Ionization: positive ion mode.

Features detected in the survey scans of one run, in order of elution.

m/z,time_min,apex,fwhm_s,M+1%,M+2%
601.183,11.65,3.0e0,5,-,-
111.720,11.65,2.0e0,5,-,-
125.963,11.66,4.1e0,4,-,-
279.236,11.67,3.6e1,12,-,-
158.005,11.67,1.2e1,8,-,-
185.996,11.67,4.9e0,4,-,-
190.978,11.67,3.0e0,3,-,-
337.275,11.68,2.0e1,3,-,-
490.257,11.68,7.1e0,4,-,-
114.017,11.68,6.1e0,3,-,-
469.133,11.68,4.1e0,4,-,-
149.017,11.68,3.0e0,6,-,-
336.276,11.69,1.3e1,6,-,-
100.015,11.69,1.1e1,13,-,-
542.329,11.69,5.1e0,3,-,-
111.985,11.70,1.4e1,6,-,-
153.127,11.70,3.0e0,10,-,-
145.960,11.70,1.7e1,4,-,-
165.995,11.70,1.0e1,5,-,-
109.523,11.70,4.1e0,5,-,-
138.967,11.70,3.0e0,5,-,-
130.972,11.71,2.8e1,3,-,-
117.964,11.71,1.3e1,4,-,-
171.988,11.71,4.1e0,4,-,-
288.637,11.71,3.0e0,4,-,-
522.295,11.72,3.6e1,5,-,-
353.279,11.72,2.8e1,4,-,-
497.344,11.72,7.1e0,2,-,-
182.183,11.72,4.1e0,6,-,-
282.919,11.73,6.1e0,4,-,-
125.985,11.73,4.1e0,5,-,-
158.001,11.74,8.1e0,4,-,-
138.989,11.74,6.9e0,4,-,-
182.972,11.75,2.2e1,6,-,-
124.961,11.75,6.1e0,3,-,-
503.341,11.75,2.0e0,4,-,-
185.991,11.75,5.1e0,3,-,-
155.984,11.76,7.1e0,2,-,-
130.013,11.76,6.1e0,5,-,-
127.974,11.76,3.0e0,6,-,-
101.972,11.77,4.1e0,5,-,-
140.997,11.78,2.2e1,8,-,-
113.017,11.78,2.0e1,28,-,-
243.891,11.78,1.7e1,5,-,-
489.260,11.78,1.6e1,4,-,-
101.007,11.78,6.0e0,4,-,-
166.465,11.80,2.0e0,4,-,-
112.969,11.80,8.1e0,4,-,-
109.030,11.80,5.1e0,3,-,-
143.961,11.81,2.9e1,5,-,-
158.007,11.81,1.2e1,3,-,-
184.989,11.82,3.6e1,16,-,-
101.508,11.82,8.1e0,5,-,-
102.036,11.82,5.1e0,3,-,-
117.963,11.83,8.1e0,4,-,-
110.518,11.83,6.1e0,5,-,-
498.401,11.84,9.1e0,3,-,-
101.013,11.84,6.1e0,4,-,-
111.522,11.86,3.3e1,12,-,-
145.958,11.86,1.7e1,5,-,-
137.968,11.86,9.1e0,4,-,-
143.964,11.86,2.9e1,5,-,-
185.995,11.86,4.1e0,3,-,-
486.170,11.86,3.0e0,5,-,-
101.070,11.87,8.1e0,4,-,-
573.450,11.87,5.1e0,3,-,-
243.887,11.89,1.2e1,6,-,-
258.897,11.89,9.1e0,5,-,-
124.963,11.89,5.1e0,5,-,-
556.434,11.89,4.1e0,5,-,-
140.995,11.90,1.9e1,7,-,-
572.448,11.90,1.0e1,6,-,-
261.212,11.90,3.0e0,3,-,-
486.170,11.91,3.0e0,5,-,-
445.316,11.91,3.8e1,8,-,-
100.011,11.91,1.4e1,11,-,-
224.986,11.91,4.1e0,4,-,-
391.831,11.91,4.1e0,2,-,-
313.238,11.92,2.7e1,4,-,-
547.372,11.92,5.1e0,3,-,-
327.242,11.92,5.1e0,5,-,-
174.974,11.92,2.0e0,3,-,-
498.396,11.93,1.7e1,6,-,-
102.093,11.93,5.1e0,4,-,-
366.322,11.94,3.4e1,4,-,-
165.991,11.94,1.4e1,7,-,-
337.279,11.94,1.1e1,3,-,-
109.520,11.94,6.1e0,6,-,-
236.187,11.94,3.0e0,5,-,-
410.353,11.95,3.6e1,7,-,-
184.988,11.95,3.5e1,8,-,-
114.018,11.95,1.0e1,5,-,-
542.432,11.95,1.0e1,3,-,-
108.959,11.95,6.1e0,3,-,-
102.130,11.95,5.1e0,8,-,-
110.526,11.95,5.1e0,7,-,-
127.970,11.95,4.1e0,5,-,-
440.359,11.96,3.8e1,4,-,-
379.307,11.96,3.7e1,9,-,-
423.344,11.96,2.6e1,5,-,-
111.983,11.96,1.6e1,6,-,-
485.395,11.96,1.4e1,6,-,-
142.987,11.96,7.1e0,9,-,-
512.403,11.96,6.1e0,3,-,-
102.011,11.96,5.1e0,5,-,-
102.030,11.96,5.1e0,6,-,-
153.994,11.96,3.0e0,3,-,-
371.284,11.97,1.3e1,4,-,-
112.087,11.97,6.4e0,2,-,-
650.195,11.97,4.1e0,7,-,-
396.334,11.97,3.4e1,5,-,-
130.967,11.97,2.2e1,12,-,-
403.305,11.97,3.0e0,3,-,-
528.414,11.98,1.8e1,3,-,-
621.429,11.98,5.9e0,4,-,-
555.404,11.98,2.0e0,3,-,-
440.369,11.99,2.9e1,10,-,-
454.293,12.01,2.4e1,6,-,-
468.390,12.01,1.1e1,6,-,-
253.894,12.01,3.0e0,5,-,-
336.302,12.02,2.1e1,2,-,-
415.308,12.02,2.1e1,3,-,-
579.290,12.03,1.2e1,2,-,-
101.075,12.03,9.9e0,7,-,-
397.339,12.04,9.1e0,5,-,-
108.967,12.04,3.0e0,5,-,-
380.335,12.05,3.6e1,5,-,-
112.519,12.05,2.3e1,25,-,-
140.998,12.05,2.1e1,8,-,-
576.428,12.05,6.6e0,5,-,-
532.393,12.05,4.1e0,3,-,-
484.375,12.06,3.4e1,6,-,-
424.366,12.06,2.7e1,3,-,-
393.322,12.06,1.4e1,5,-,-
144.985,12.06,9.1e0,3,-,-
358.279,12.07,9.1e0,4,-,-
137.968,12.07,9.1e0,5,-,-
159.967,12.07,9.1e0,5,-,-
167.984,12.07,4.1e0,5,-,-
184.987,12.08,3.7e1,13,-,-
445.314,12.08,2.9e1,8,-,-
503.362,12.08,4.1e0,3,-,-
115.967,12.08,2.7e1,36,-,-
100.013,12.08,1.6e1,6,-,-
101.012,12.08,9.0e0,4,-,-
104.514,12.08,2.0e0,5,-,-
396.340,12.09,2.6e1,9,-,-
169.980,12.09,9.1e0,5,-,-
183.965,12.09,5.1e0,3,-,-
400.295,12.09,3.0e0,4,-,-
112.283,12.09,2.0e0,4,-,-
366.330,12.10,3.6e1,2,-,-
146.988,12.10,5.1e0,6,-,-
109.516,12.10,4.4e0,5,-,-
139.020,12.11,5.1e0,4,-,-
616.460,12.11,5.1e0,4,-,-
127.975,12.11,5.1e0,5,-,-
112.517,12.12,1.8e1,4,-,-
165.987,12.12,1.3e1,3,-,-
116.976,12.12,4.1e0,3,-,-
241.889,12.13,2.2e1,6,-,-
371.283,12.13,2.0e1,3,-,-
380.335,12.13,2.7e1,4,-,-
101.506,12.13,8.1e0,4,-,-
142.962,12.13,4.6e0,5,-,-
350.291,12.13,4.1e0,4,-,-
151.105,12.13,3.0e0,4,-,-
102.089,12.14,3.0e0,5,-,-
411.359,12.15,1.2e1,6,-,-
499.317,12.15,2.0e0,3,-,-
114.972,12.16,4.1e0,5,-,-
182.975,12.17,2.7e1,5,-,-
141.986,12.17,2.6e1,3,-,-
111.981,12.17,1.2e1,11,-,-
144.985,12.17,8.2e0,4,-,-
101.047,12.17,4.4e0,3,-,-
410.356,12.18,2.8e1,5,-,-
528.410,12.18,1.2e1,5,-,-
169.991,12.18,8.1e0,3,-,-
402.289,12.18,8.1e0,2,-,-
110.517,12.18,5.1e0,4,-,-
366.326,12.19,2.9e1,4,-,-
102.099,12.19,7.8e0,4,-,-
239.892,12.19,4.1e0,4,-,-
182.186,12.19,4.1e0,4,-,-
156.997,12.19,6.8e0,5,-,-
379.310,12.20,2.6e1,3,-,-
112.520,12.20,1.8e1,5,-,-
165.990,12.20,1.6e1,5,-,-
101.511,12.20,1.0e1,10,-,-
102.127,12.20,6.1e0,9,-,-
188.973,12.20,6.1e0,3,-,-
109.968,12.20,4.1e0,6,-,-
498.402,12.21,9.8e0,4,-,-
441.378,12.21,7.1e0,4,-,-
124.964,12.22,7.1e0,6,-,-
497.347,12.23,2.5e1,7,-,-
433.237,12.23,8.1e0,4,-,-
101.065,12.23,6.1e0,4,-,-
522.357,12.24,3.1e1,4,-,-
130.969,12.24,2.1e1,18,-,-
125.964,12.24,9.7e0,9,-,-
151.986,12.24,3.0e0,3,-,-
102.036,12.25,2.6e0,3,-,-
143.964,12.26,3.2e1,10,-,-
112.518,12.26,2.0e1,5,-,-
101.508,12.26,9.1e0,6,-,-
137.965,12.26,8.1e0,4,-,-
213.889,12.26,4.1e0,3,-,-
100.012,12.27,1.3e1,10,-,-
113.965,12.28,2.9e1,6,-,-
145.960,12.28,1.7e1,4,-,-
110.928,12.28,3.0e0,5,-,-
182.972,12.29,3.2e1,7,-,-
459.320,12.29,6.1e0,3,-,-
112.112,12.29,3.0e0,6,-,-
101.080,12.30,1.1e1,4,-,-
102.008,12.30,5.1e0,6,-,-
389.830,12.31,4.1e0,5,-,-
184.990,12.32,3.4e1,6,-,-
522.367,12.32,2.4e1,4,-,-
130.979,12.32,1.1e1,6,-,-
153.964,12.32,8.4e0,3,-,-
163.993,12.32,8.1e0,4,-,-
155.972,12.32,6.1e0,8,-,-
101.013,12.32,4.1e0,4,-,-
117.944,12.32,3.7e0,5,-,-
149.993,12.33,5.1e0,4,-,-
331.206,12.33,3.0e0,5,-,-
145.957,12.34,1.7e1,4,-,-
102.508,12.34,5.1e0,3,-,-
433.230,12.34,5.1e0,6,-,-
200.982,12.34,3.2e0,5,-,-
416.300,12.34,3.0e0,3,-,-
600.480,12.35,7.7e0,3,-,-
146.981,12.35,5.1e0,5,-,-
354.935,12.35,4.1e0,8,-,-
488.382,12.36,4.1e0,3,-,-
109.974,12.36,4.1e0,4,-,-
115.965,12.37,2.0e1,7,-,-
165.991,12.37,1.8e1,5,-,-
109.517,12.37,5.1e0,5,-,-
112.734,12.37,2.0e0,6,-,-
111.522,12.38,3.7e1,14,-,-
158.011,12.38,1.1e1,6,-,-
169.975,12.38,1.0e1,9,-,-
101.079,12.38,9.1e0,3,-,-
113.712,12.38,2.0e0,3,-,-
117.964,12.39,9.1e0,8,-,-
108.965,12.39,8.1e0,6,-,-
101.506,12.39,7.1e0,3,-,-
167.994,12.39,4.1e0,6,-,-
143.046,12.39,3.0e0,4,-,-
112.520,12.40,2.5e1,8,-,-
473.340,12.40,8.1e0,6,-,-
108.024,12.41,3.0e0,4,-,-
282.919,12.41,6.1e0,6,-,-
144.988,12.42,9.1e0,3,-,-
241.889,12.43,2.6e1,3,-,-
335.253,12.44,6.1e0,2,-,-
140.999,12.45,2.9e1,7,-,-
130.975,12.45,1.2e1,5,-,-
100.964,12.45,8.9e0,2,-,-
451.365,12.45,2.0e0,4,-,-
142.987,12.46,1.5e1,4,-,-
301.150,12.46,8.1e0,6,-,-
245.895,12.46,1.1e1,4,-,-
256.928,12.46,7.1e0,4,-,-
517.379,12.46,6.1e0,7,-,-
126.966,12.47,7.1e0,5,-,-
109.524,12.47,3.0e0,6,-,-
128.952,12.48,2.2e1,3,18,-
102.125,12.48,3.0e0,2,-,-
111.524,12.49,3.6e1,11,-,-
241.891,12.49,2.9e1,5,-,-
149.030,12.49,2.1e1,3,-,-
110.523,12.49,6.1e0,6,-,-
117.967,12.50,1.2e1,5,-,-
109.028,12.50,3.0e0,3,-,-
112.517,12.51,2.4e1,5,-,-
101.011,12.51,8.7e0,11,-,-
562.393,12.51,5.1e0,3,-,-
102.508,12.52,6.1e0,6,-,-
155.978,12.52,5.1e0,4,-,-
196.005,12.52,5.1e0,4,-,-
102.031,12.52,4.1e0,2,-,-
601.489,12.52,3.0e0,6,-,-
243.892,12.54,1.7e1,5,-,-
158.007,12.54,8.1e0,11,-,-
561.415,12.54,4.1e0,4,-,-
153.133,12.54,3.0e0,5,-,-
301.144,12.55,1.3e1,4,-,-
287.892,12.55,4.1e0,5,-,-
140.997,12.56,3.0e1,10,-,-
149.025,12.56,1.9e1,7,-,-
185.994,12.56,6.1e0,4,-,-
125.962,12.56,6.1e0,6,-,-
100.968,12.56,4.1e0,3,-,-
154.979,12.57,2.8e1,5,-,-
137.968,12.58,1.2e1,6,-,-
286.914,12.59,6.1e0,5,-,-
518.386,12.59,4.8e0,4,-,-
163.995,12.60,4.1e0,5,-,-
161.979,12.61,4.1e0,4,-,-
223.993,12.63,1.6e1,5,-,-
159.967,12.63,8.6e0,9,-,-
105.960,12.63,3.0e0,5,-,-
522.361,12.63,2.7e1,4,-,-
523.367,12.63,1.7e1,5,-,-
338.274,12.63,5.1e0,4,-,-
111.634,12.63,3.0e0,5,-,-
141.990,12.64,3.0e1,8,-,-
468.393,12.64,1.5e1,7,-,-
101.510,12.64,9.1e0,3,-,-
158.011,12.64,8.0e0,3,-,-
108.963,12.65,8.1e0,2,-,-
128.955,12.66,2.1e1,9,-,-
512.428,12.66,1.4e1,4,-,-
124.950,12.66,4.1e0,2,-,-
561.410,12.66,4.1e0,5,-,-
340.364,12.67,1.1e1,4,-,-
149.952,12.67,8.1e0,4,-,-
295.895,12.67,3.0e0,4,-,-
100.014,12.68,1.6e1,21,-,-
144.983,12.68,9.1e0,10,-,-
475.786,12.68,2.0e0,3,-,-
241.892,12.68,3.2e1,6,16,-
113.519,12.69,6.1e0,6,-,-
143.957,12.70,3.9e1,9,-,-
130.968,12.70,1.7e1,9,-,-
429.327,12.71,2.6e1,5,-,-
149.024,12.71,2.6e1,6,-,-
223.993,12.71,2.5e1,5,-,-
102.125,12.71,7.1e0,5,-,-
243.890,12.72,2.2e1,4,-,-
468.384,12.72,1.4e1,4,-,-
213.903,12.72,4.1e0,5,-,-
158.005,12.73,1.2e1,6,-,-
102.509,12.73,5.1e0,5,-,-
124.969,12.74,5.1e0,4,-,-
112.634,12.74,2.0e0,3,-,-
141.992,12.76,2.7e1,3,-,-
512.427,12.76,9.1e0,4,-,-
282.918,12.76,8.7e0,5,-,-
306.890,12.76,5.1e0,6,-,-
223.997,12.77,2.0e1,8,-,-
154.966,12.77,1.9e1,7,-,-
275.888,12.77,5.1e0,4,-,-
108.970,12.77,4.1e0,5,-,-
108.956,12.78,7.1e0,4,-,-
248.885,12.78,3.0e0,5,-,-
256.912,12.79,9.1e0,4,-,-
112.967,12.80,5.7e0,3,-,-
113.965,12.81,3.7e1,4,-,-
117.962,12.81,1.2e1,9,-,-
149.989,12.81,7.1e0,5,-,-
271.906,12.81,6.1e0,3,-,-
161.974,12.81,5.1e0,4,-,-
468.383,12.82,1.7e1,4,-,-
163.996,12.82,7.1e0,4,-,-
337.276,12.83,2.9e1,5,-,-
100.959,12.83,8.1e0,5,-,-
126.979,12.83,4.1e0,4,-,-
101.008,12.84,5.1e0,5,-,-
223.992,12.84,2.3e1,9,-,-
119.963,12.84,4.1e0,5,-,-
112.814,12.84,2.0e0,7,-,-
243.888,12.85,2.1e1,4,-,-
113.020,12.86,2.4e1,6,-,-
102.128,12.86,7.1e0,5,-,-
101.969,12.86,6.1e0,5,-,-
141.958,12.88,3.8e1,8,-,-
165.990,12.88,2.2e1,7,-,-
158.008,12.88,1.3e1,6,-,-
147.959,12.88,7.1e0,3,-,-
109.973,12.88,4.1e0,7,-,-
102.010,12.89,5.1e0,5,-,-
110.523,12.89,5.1e0,5,-,-
139.471,12.90,3.0e0,4,-,-
109.979,12.90,2.0e0,6,-,-
128.953,12.90,1.7e1,22,-,-
167.988,12.90,6.1e0,5,-,-
112.409,12.90,4.1e0,3,-,-
241.891,12.91,2.9e1,14,-,-
112.455,12.91,4.1e0,5,-,-
409.377,12.91,3.0e0,4,-,-
112.814,12.91,2.0e0,7,-,-
144.981,12.92,9.5e0,4,-,-
130.007,12.92,6.5e0,6,-,-
140.998,12.93,3.0e1,8,-,-
115.968,12.93,3.0e1,31,-,-
114.015,12.93,1.0e1,4,-,-
314.907,12.93,5.1e0,4,-,-
474.355,12.93,4.1e0,4,-,-
140.956,12.94,1.2e1,7,-,-
101.510,12.94,1.1e1,6,-,-
338.286,12.95,9.1e0,3,-,-
195.991,12.95,7.1e0,3,-,-
394.365,12.95,6.7e0,5,-,-
109.521,12.95,5.1e0,4,-,-
